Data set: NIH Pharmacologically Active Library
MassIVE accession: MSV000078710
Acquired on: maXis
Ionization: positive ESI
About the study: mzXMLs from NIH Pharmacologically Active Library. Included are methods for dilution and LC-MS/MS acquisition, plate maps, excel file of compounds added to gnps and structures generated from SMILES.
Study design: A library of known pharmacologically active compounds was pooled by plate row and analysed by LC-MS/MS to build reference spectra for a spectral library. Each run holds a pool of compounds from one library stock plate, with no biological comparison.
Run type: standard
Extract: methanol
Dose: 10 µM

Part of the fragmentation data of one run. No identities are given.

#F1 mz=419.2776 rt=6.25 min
M/Z,Rel. Int.
419.275,999
293.133,171
216.087,168
318.149,168
102.933,158
308.146,149
130.156,146
408.170,134
133.099,131
315.192,128
63.934,125
197.035,125
114.124,122
246.083,122
124.071,119
272.799,119
140.910,113
209.050,110
275.154,107
199.102,104
209.932,100
405.312,100
409.220,100
160.981,97
339.242,97
143.073,91
127.032,88
403.331,88

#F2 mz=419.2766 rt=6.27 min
M/Z,Rel. Int.
419.274,999
403.466,103
207.063,90
171.063,82
286.080,79
156.073,77
364.074,77
266.039,75
293.138,74
216.986,69
280.009,69
277.188,66
373.296,66
392.969,63
162.961,59
297.043,59
376.001,59
358.656,56
187.075,55
331.113,53
334.169,53
339.195,53
341.876,53
374.293,51
395.201,51
159.924,48
296.080,48
350.035,48

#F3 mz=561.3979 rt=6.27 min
M/Z,Rel. Int.
561.396,999
439.979,152
281.183,111
186.914,102
442.274,96
289.169,94
171.110,91
279.150,91
553.565,91
337.189,87
524.077,87
392.318,85
142.039,81
549.755,78
262.122,76
350.128,76
366.768,70
90.976,67
487.339,65
294.165,63
395.154,63
373.835,61
489.134,59
509.094,59
146.937,57
165.159,52
321.906,52
366.273,52

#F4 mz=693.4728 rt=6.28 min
M/Z,Rel. Int.
693.474,999
419.168,204
403.814,192
427.272,176
605.428,176
476.425,172
543.050,172
298.954,168
647.428,168
431.867,161
317.135,153
330.859,153
279.044,149
331.073,145
318.974,141
362.235,133
460.832,133
500.388,133
151.145,129
240.131,129
333.159,129
439.149,125
627.488,121
357.135,118
350.866,114
371.173,110
433.155,106
479.009,106

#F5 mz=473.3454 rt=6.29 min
M/Z,Rel. Int.
473.344,999
305.154,110
147.116,70
313.128,64
321.096,64
309.974,59
404.179,59
191.002,57
395.835,57
426.183,57
303.147,56
128.962,55
369.140,55
263.895,54
437.183,54
248.860,52
232.937,51
152.949,50
322.024,49
387.148,48
97.101,47
133.985,47
224.826,47
231.025,47
270.087,45
403.219,44
367.184,43
156.019,42

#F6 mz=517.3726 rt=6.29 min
M/Z,Rel. Int.
517.369,999
398.219,156
187.105,143
227.144,120
437.187,113
408.408,111
204.084,104
360.767,104
340.795,102
143.009,100
475.905,100
478.444,100
480.292,97
378.890,95
315.182,91
339.199,88
305.164,84
341.236,84
404.491,84
300.370,82
368.918,79
381.132,77
224.140,75
311.981,70
371.165,70
375.099,68
420.176,68
375.291,66

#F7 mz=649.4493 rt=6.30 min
M/Z,Rel. Int.
649.444,999
275.198,101
371.175,97
375.226,97
537.398,95
647.474,90
445.138,88
627.563,82
487.156,78
566.144,75
155.957,73
462.492,73
221.155,71
383.253,69
479.808,69
623.089,67
376.005,65
487.028,65
534.964,65
356.203,63
421.998,60
515.618,60
305.254,58
321.125,58
557.060,58
393.293,56
559.599,56
151.072,52

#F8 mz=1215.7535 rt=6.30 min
M/Z,Rel. Int.
1215.763,999
832.287,462
400.239,453
436.155,435
158.962,398
371.204,389
817.857,389
208.070,379
302.143,379
480.213,370
569.099,361
371.154,351
720.587,351
638.687,342
1005.573,324
406.876,314
1072.103,314
645.354,305
344.978,296
346.274,296
652.783,296
1056.648,296
569.061,287
798.955,287
959.476,278
765.589,268
1008.586,268
506.287,259

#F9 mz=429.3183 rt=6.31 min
M/Z,Rel. Int.
429.317,999
123.042,103
309.252,90
323.129,90
99.039,88
204.878,82
254.179,82
132.985,77
228.903,77
282.189,77
261.124,72
194.101,71
340.211,71
317.873,68
372.705,68
308.721,66
279.993,64
344.173,64
352.988,64
427.728,64
136.067,63
143.145,63
168.980,63
240.869,63
310.163,63
155.019,61
181.142,61
186.094,60

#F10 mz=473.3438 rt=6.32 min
M/Z,Rel. Int.
473.342,999
283.213,167
438.491,167
155.084,150
329.027,147
339.379,144
184.060,135
317.174,135
205.075,132
305.953,129
332.731,126
318.200,123
327.134,123
341.134,123
417.651,115
464.550,115
160.005,109
469.104,109
184.961,106
284.266,106
390.083,103
418.172,103
266.852,100
349.091,97
356.309,97
374.829,97
306.187,94
416.240,94

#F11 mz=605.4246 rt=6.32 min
M/Z,Rel. Int.
605.423,999
102.043,75
293.051,74
181.035,72
155.069,71
253.849,69
219.177,67
246.108,67
143.066,64
437.491,64
483.013,64
407.323,62
478.858,62
221.043,61
317.139,61
403.259,61
214.913,59
372.163,58
391.949,56
333.188,55
229.080,54
359.166,52
477.230,52
503.095,52
383.179,51
398.120,51
468.070,51
516.048,51

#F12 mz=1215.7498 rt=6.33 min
M/Z,Rel. Int.
293.175,999
1215.760,709
133.983,364
199.004,364
770.769,324
830.766,324
1066.825,324
926.206,317
626.851,304
199.170,297
890.165,290
1033.735,283
500.839,277
511.173,270
868.234,250
529.335,243
499.801,230
561.871,230
921.560,230
1061.228,230
448.260,223
260.158,209
373.916,209
411.349,209
966.648,209
224.268,203
942.872,203
651.111,196

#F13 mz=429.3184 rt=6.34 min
M/Z,Rel. Int.
429.319,999
252.848,118
90.048,106
301.019,102
173.082,100
303.173,98
228.060,96
123.126,94
262.193,92
226.958,88
415.744,88
261.086,86
323.762,86
325.340,84
422.889,82
102.095,80
125.101,80
138.054,80
226.937,77
222.940,75
340.156,75
215.987,73
252.975,73
347.137,73
331.203,71
207.040,69
374.200,67
225.007,65

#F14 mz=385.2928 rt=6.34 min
M/Z,Rel. Int.
385.291,999
254.125,155
109.051,139
107.083,136
172.119,134
292.730,134
112.004,131
130.067,129
140.962,129
287.148,129
143.092,123
110.867,113
142.064,113
251.757,113
220.167,102
290.880,102
370.364,102
148.066,97
187.007,92
334.846,92
379.095,92
225.043,89
226.919,89
311.289,89
145.006,84
262.980,84
167.140,79
163.806,66

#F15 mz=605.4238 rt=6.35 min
M/Z,Rel. Int.
605.422,999
262.974,233
337.207,229
346.362,215
293.167,211
490.200,211
302.052,206
534.471,197
109.105,193
302.783,193
295.026,188
86.044,184
379.948,184
220.930,179
294.184,175
191.054,170
228.972,170
224.044,166
227.126,161
353.178,161
182.048,157
337.099,157
541.104,152
383.876,130
412.949,130
498.102,125
234.995,121
414.734,121

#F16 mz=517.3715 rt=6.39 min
M/Z,Rel. Int.
517.372,999
506.336,103
183.076,97
153.953,93
215.102,88
205.968,86
406.250,86
415.140,84
197.071,82
243.203,80
259.868,80
351.803,80
373.131,80
325.976,76
250.171,72
391.207,72
433.174,72
382.127,67
383.822,65
297.812,61
374.289,61
423.659,59
372.946,55
174.120,50
372.147,50
402.300,50
314.232,48
330.834,44

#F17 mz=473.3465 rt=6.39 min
M/Z,Rel. Int.
473.340,999
250.206,82
123.117,77
172.977,71
189.037,69
109.030,66
169.023,65
161.135,62
162.976,62
370.365,60
467.113,60
405.145,55
458.814,55
195.042,53
320.843,53
370.805,53
331.243,50
444.689,50
159.057,48
312.875,47
331.907,47
302.142,46
368.176,46
240.841,43
202.056,40
339.257,40
204.887,39
248.113,36

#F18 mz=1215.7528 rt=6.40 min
M/Z,Rel. Int.
1215.749,999
245.147,357
896.022,357
812.781,350
740.751,335
334.137,307
496.828,293
538.436,293
631.663,293
868.790,293
788.742,278
243.936,271
933.780,271
978.988,271
977.980,264
913.799,257
917.943,257
1213.773,250
394.952,243
631.708,243
563.301,235
370.123,228
673.690,221
593.722,214
1028.058,207
1083.590,207
297.020,200
537.416,200

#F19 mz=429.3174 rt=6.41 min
M/Z,Rel. Int.
429.316,999
173.132,128
235.117,125
101.060,101
329.059,99
355.298,97
345.122,92
240.856,88
326.130,88
327.299,88
233.062,86
114.101,84
128.141,79
388.417,77
208.104,75
227.078,75
346.881,73
138.977,64
210.180,64
283.196,62
189.010,59
246.967,59
273.918,59
354.938,55
305.706,53
330.306,53
337.866,46
253.875,44

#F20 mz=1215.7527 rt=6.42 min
M/Z,Rel. Int.
1215.745,999
811.731,627
703.322,553
843.954,457
515.871,436
632.094,404
796.891,393
904.640,393
708.366,372
938.506,361
657.688,351
680.714,340
729.989,340
551.058,330
643.751,330
158.962,319
537.407,319
720.924,319
295.191,298
944.968,298
849.660,287
741.987,276
964.618,266
1111.655,266
566.845,255
1175.313,255
641.466,244
682.616,244

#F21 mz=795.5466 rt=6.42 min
M/Z,Rel. Int.
795.541,999
376.337,159
175.945,153
129.988,148
573.565,142
301.126,139
313.925,139
691.155,139
640.166,122
464.802,116
585.121,108
449.255,105
713.068,105
793.484,99
375.260,97
154.024,94
400.980,94
437.507,94
507.892,94
520.688,91
617.699,91
523.763,88
689.706,88
572.222,85
589.674,82
644.560,82
343.239,79
412.812,79

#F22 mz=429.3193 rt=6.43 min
M/Z,Rel. Int.
429.317,999
311.289,196
158.017,130
172.130,125
319.689,125
403.183,125
121.063,122
119.082,120
376.391,120
200.937,117
192.908,115
238.945,115
255.208,115
214.152,112
327.249,112
227.949,110
133.927,107
181.099,107
286.148,105
239.998,102
107.081,99
177.883,99
292.710,99
227.153,94
333.991,94
383.448,94
427.280,94
161.135,92

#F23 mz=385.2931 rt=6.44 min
M/Z,Rel. Int.
181.049,999
109.066,568
133.083,519
136.848,480
126.065,441
309.206,441
153.054,431
182.046,431
195.064,411
268.747,402
135.035,382
167.070,362
239.881,362
277.096,362
140.877,343
339.305,323
315.160,294
107.040,284
301.154,284
333.235,284
278.107,255
257.260,245
199.127,206
271.135,98
96.115,88
362.296,78

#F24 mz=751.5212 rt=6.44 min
M/Z,Rel. Int.
751.519,999
709.376,126
327.746,84
713.387,84
133.090,80
478.718,79
710.388,77
260.909,75
226.953,72
592.762,71
323.744,60
569.264,58
397.187,57
559.547,57
422.934,55
731.587,55
354.867,54
446.828,53
500.985,53
269.022,51
479.175,51
720.774,51
402.256,50
413.281,50
487.186,50
678.228,48
327.231,47
712.350,47

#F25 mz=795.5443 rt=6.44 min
M/Z,Rel. Int.
795.544,999
357.143,387
463.837,354
586.248,354
534.913,335
385.181,316
529.284,297
294.934,284
745.977,271
292.904,258
723.652,258
440.192,251
198.011,245
358.890,239
203.931,226
142.980,219
180.176,219
226.955,219
406.174,219
375.206,213
427.173,213
207.909,206
421.478,206
484.742,200
537.356,200
395.273,193
593.834,193
486.931,187

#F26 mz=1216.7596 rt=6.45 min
M/Z,Rel. Int.
1216.753,999
363.858,337
388.135,331
1061.590,318
724.332,305
1000.315,298
1003.484,285
227.150,260
803.919,253
940.483,253
293.172,246
902.475,240
1054.727,227
1160.715,227
856.100,221
226.967,214
806.065,214
916.033,214
299.143,208
567.713,208
857.265,208
930.960,201
405.833,195
892.867,195
908.920,195
1047.184,195
1129.832,188
713.695,182

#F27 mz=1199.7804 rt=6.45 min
M/Z,Rel. Int.
1199.773,999
586.272,232
536.157,201
277.142,193
280.109,189
219.173,181
990.393,181
133.978,165
527.020,161
902.247,161
311.703,145
540.762,145
743.777,145
285.068,142
1039.174,142
1131.532,142
753.367,138
453.750,134
885.058,134
1196.920,134
922.060,130
377.171,126
814.336,126
841.416,126
753.761,122
542.721,118
681.441,118
989.617,118

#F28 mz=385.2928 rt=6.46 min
M/Z,Rel. Int.
385.292,999
128.048,164
133.090,137
141.916,115
325.193,111
109.066,109
198.129,109
125.057,107
185.112,102
181.046,98
271.125,92
112.992,83
115.999,83
293.143,81
293.739,81
176.178,79
294.870,79
323.125,77
274.927,73
211.032,70
383.273,68
343.833,66
173.048,60
179.216,55
280.173,55
219.005,53
226.908,53
231.031,53

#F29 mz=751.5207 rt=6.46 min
M/Z,Rel. Int.
751.516,999
709.392,160
710.379,107
276.907,97
711.373,87
242.038,84
135.008,79
322.167,76
194.107,74
306.215,74
401.251,74
167.908,73
626.422,71
305.292,68
569.314,68
487.248,65
542.606,65
609.422,63
257.091,61
681.467,61
712.360,61
749.439,61
709.464,60
272.924,58
423.238,58
630.194,58
302.835,57
161.937,55

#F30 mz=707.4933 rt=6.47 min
M/Z,Rel. Int.
707.490,999
298.844,36
400.016,36
420.458,36
309.123,30
341.281,30
431.231,30
643.383,30
299.864,29
690.485,29
243.887,29
287.928,28
502.983,28
561.107,28
578.142,28
349.178,26
692.622,26
264.115,26
381.296,26
243.822,24
539.356,24
252.080,24
388.838,24
424.266,24
502.769,24
684.589,24
456.081,23
698.038,23

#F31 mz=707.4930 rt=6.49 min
M/Z,Rel. Int.
707.491,999
420.327,79
688.445,69
315.097,67
325.164,62
229.961,58
410.381,57
285.129,55
440.168,55
478.914,54
521.742,53
332.172,50
367.921,50
448.829,50
649.101,50
372.159,46
424.902,46
373.258,45
379.212,45
408.790,45
556.050,45
420.181,44
661.134,44
637.917,42
673.469,42
605.424,41
610.440,41
474.113,40

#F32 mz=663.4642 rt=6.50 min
M/Z,Rel. Int.
663.464,999
495.268,54
309.195,50
267.103,46
581.847,44
325.039,43
410.934,42
417.830,39
213.061,37
389.199,36
557.652,36
616.415,36
570.653,35
217.042,34
258.853,33
309.205,33
376.256,32
439.195,32
614.627,31
392.197,31
299.195,30
325.139,29
360.004,29
443.012,29
135.909,29
258.299,29
424.119,29
499.908,29

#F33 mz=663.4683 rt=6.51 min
M/Z,Rel. Int.
663.466,999
481.249,40
378.242,35
316.115,32
387.167,30
311.264,29
541.951,29
132.943,28
487.594,28
349.198,27
467.810,27
376.245,27
265.147,26
288.921,26
377.153,26
302.315,26
520.179,26
330.269,25
159.127,24
331.175,24
606.962,24
253.066,24
591.299,24
222.183,23
249.108,23
388.287,23
661.687,23
260.128,23

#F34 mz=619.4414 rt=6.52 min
M/Z,Rel. Int.
619.434,999
437.233,55
494.674,34
530.910,30
340.787,29
520.365,28
593.232,28
557.839,27
345.166,26
612.742,26
163.111,26
356.210,26
150.124,25
177.965,25
286.905,25
390.408,25
411.167,25
431.842,25
290.242,24
355.849,24
195.047,24
329.853,24
376.271,24
438.235,24
542.294,23
587.790,23
453.737,23
472.973,23

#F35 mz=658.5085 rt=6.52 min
M/Z,Rel. Int.
369.223,999
265.167,981
376.243,854
601.228,836
592.025,818
173.842,799
313.149,799
129.993,781
133.086,781
100.071,726
635.751,726
255.927,672
164.913,636
228.213,636
267.177,636
306.364,636
474.767,636
377.247,618
538.315,618
603.622,618
148.121,599
316.231,599
617.476,563
648.217,563
353.874,545
572.397,545
607.369,545
313.960,527

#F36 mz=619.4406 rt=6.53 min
M/Z,Rel. Int.
619.438,999
437.225,51
261.256,35
435.340,29
470.742,28
528.281,28
536.386,28
454.997,26
586.464,26
415.225,25
446.196,24
319.838,24
380.005,24
593.968,24
107.958,23
372.681,23
291.213,22
463.223,22
211.060,21
320.803,21
484.838,21
438.348,20
282.318,20
439.223,20
301.222,19
575.220,19
125.057,19
390.176,19

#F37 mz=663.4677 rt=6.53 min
M/Z,Rel. Int.
663.467,999
376.245,411
491.359,216
529.993,202
450.132,177
328.376,159
311.130,152
495.260,149
343.224,145
376.309,145
389.677,145
309.216,142
365.089,142
380.809,142
661.393,142
605.344,138
263.183,131
341.177,131
317.138,128
217.220,124
448.120,124
369.192,120
481.237,120
483.344,120
205.103,117
303.181,117
384.125,117
482.776,117

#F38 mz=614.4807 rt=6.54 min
M/Z,Rel. Int.
177.116,999
350.264,624
151.101,541
133.106,531
400.222,510
303.084,489
133.085,479
134.091,479
96.915,468
329.113,468
421.392,468
451.036,468
318.813,458
218.961,448
477.198,448
219.179,427
580.823,416
220.938,406
550.720,406
176.997,395
310.211,395
189.119,385
374.793,385
413.968,385
396.888,375
462.123,375
430.288,354
97.097,343

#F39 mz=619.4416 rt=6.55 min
M/Z,Rel. Int.
619.436,999
460.242,79
129.073,75
318.930,71
97.968,69
400.787,67
239.160,66
309.206,62
321.124,62
219.169,60
118.971,58
617.361,57
404.202,56
91.069,54
477.411,54
522.104,54
566.270,54
326.884,52
404.930,52
334.027,51
504.438,49
168.930,48
401.318,48
437.240,48
545.933,48
612.583,48
310.197,47
491.694,47

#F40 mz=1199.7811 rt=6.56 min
M/Z,Rel. Int.
1199.776,999
537.399,429
219.174,274
273.756,261
620.278,257
887.123,257
532.750,240
814.198,214
760.918,206
155.051,197
1029.990,193
647.821,184
204.974,180
610.319,176
307.175,171
556.691,171
757.676,171
309.164,167
329.246,167
685.451,167
1182.533,167
132.980,154
921.554,150
654.332,146
1185.862,146
598.653,141
437.181,133
540.751,133

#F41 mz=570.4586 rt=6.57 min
M/Z,Rel. Int.
284.140,999
234.979,980
133.085,923
562.317,905
325.831,886
418.809,886
229.010,867
285.131,848
567.370,848
343.150,773
369.150,754
469.214,754
323.135,735
393.213,735
270.099,716
328.196,716
364.267,716
371.214,716
344.146,679
492.140,679
102.088,641
354.866,641
403.074,641
177.111,622
368.340,622
391.309,622
403.810,622
132.863,603

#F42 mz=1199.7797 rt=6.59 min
M/Z,Rel. Int.
1199.768,999
537.392,342
557.721,298
703.394,292
351.291,287
619.837,287
305.236,232
945.236,232
375.152,226
537.452,226
563.267,226
621.007,226
583.364,221
173.058,215
687.913,215
281.209,210
670.356,204
921.614,204
219.170,199
361.190,199
915.904,199
675.379,188
687.486,188
790.895,188
412.075,182
565.220,182
1011.980,182
250.114,177

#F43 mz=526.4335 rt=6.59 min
M/Z,Rel. Int.
142.080,999
212.071,999
59.966,830
323.862,830
383.124,796
267.027,779
387.229,728
524.286,711
524.381,711
186.131,694
105.003,677
450.343,677
133.085,660
500.882,660
438.219,610
238.256,576
490.442,576
327.209,542
503.531,542
523.270,525
382.283,508
258.900,491
462.838,491
184.895,440
470.306,440
307.821,390
234.108,372
262.148,372

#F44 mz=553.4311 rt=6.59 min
M/Z,Rel. Int.
529.352,999
362.185,599
350.944,588
235.077,576
138.885,564
374.369,552
157.087,529
230.852,529
227.201,517
269.099,505
218.148,494
258.961,482
335.269,482
363.892,482
493.377,482
202.905,470
231.987,470
260.192,458
313.182,458
335.232,458
339.198,458
438.769,458
494.988,458
381.753,435
278.994,411
446.301,400
551.412,400
342.233,388

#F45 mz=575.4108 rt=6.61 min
M/Z,Rel. Int.
575.404,999
326.126,327
300.160,302
159.077,290
242.921,284
296.149,284
460.982,284
373.154,253
234.989,247
157.078,240
361.182,240
249.945,234
304.711,234
410.255,234
240.961,228
375.175,228
205.095,222
301.326,222
484.133,216
387.230,210
469.819,210
278.904,204
290.158,204
512.842,204
404.171,191
429.917,191
489.354,191
215.102,185

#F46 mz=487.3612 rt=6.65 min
M/Z,Rel. Int.
487.356,999
288.925,246
403.043,215
473.792,202
485.290,197
360.438,193
187.143,184
264.998,184
392.760,184
401.203,184
485.114,184
336.214,179
485.327,179
485.404,170
421.674,166
195.067,157
224.924,157
313.089,157
464.849,157
416.171,152
305.156,139
210.122,134
394.802,134
215.973,130
467.367,130
374.416,125
216.175,121
338.803,121

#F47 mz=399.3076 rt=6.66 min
M/Z,Rel. Int.
399.307,999
156.973,112
329.283,108
98.983,95
215.064,87
221.036,87
160.100,85
130.963,83
286.188,78
311.296,78
348.194,78
386.130,78
342.152,76
365.100,76
304.194,74
149.031,72
265.167,72
185.955,70
266.143,70
354.241,70
218.181,68
397.472,68
95.082,66
396.457,66
137.053,64
184.882,62
217.104,62
346.047,57

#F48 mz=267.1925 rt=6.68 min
M/Z,Rel. Int.
98.983,999
203.876,539
133.063,480
189.103,460
156.893,450
206.165,450
224.106,450
196.091,421
105.044,372
154.897,372
175.895,372
226.095,372
162.086,353
240.081,323
224.136,313
114.838,304
214.073,304
192.902,284
253.076,284
198.226,186
242.849,166

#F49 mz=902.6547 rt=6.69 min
M/Z,Rel. Int.
388.240,999
389.246,321
538.400,277
537.392,257
212.135,179
353.862,179
194.124,155
292.025,152
305.107,152
616.715,152
377.287,138
539.385,138
369.170,135
384.208,135
390.263,132
796.329,132
318.231,128
401.119,128
226.961,125
727.592,125
302.211,122
776.442,122
277.135,111
460.268,111
595.381,111
225.867,105
346.799,105
445.764,105

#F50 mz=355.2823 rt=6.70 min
M/Z,Rel. Int.
355.277,999
298.169,355
47.055,322
353.174,218
337.163,213
99.059,207
183.102,207
299.019,202
249.001,197
211.049,191
350.855,186
98.971,180
113.080,169
172.794,158

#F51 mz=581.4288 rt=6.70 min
M/Z,Rel. Int.
302.210,999
301.140,652
303.209,617
266.838,400
578.073,400
321.135,382
348.907,382
223.011,374
371.210,374
222.901,356
327.191,348
493.276,348
288.025,339
305.152,339
348.224,321
190.083,313
312.311,313
315.018,304
544.465,304
184.879,295
325.092,295
119.870,287
179.037,287
299.184,287
302.779,278
378.180,269
417.044,269
242.059,252
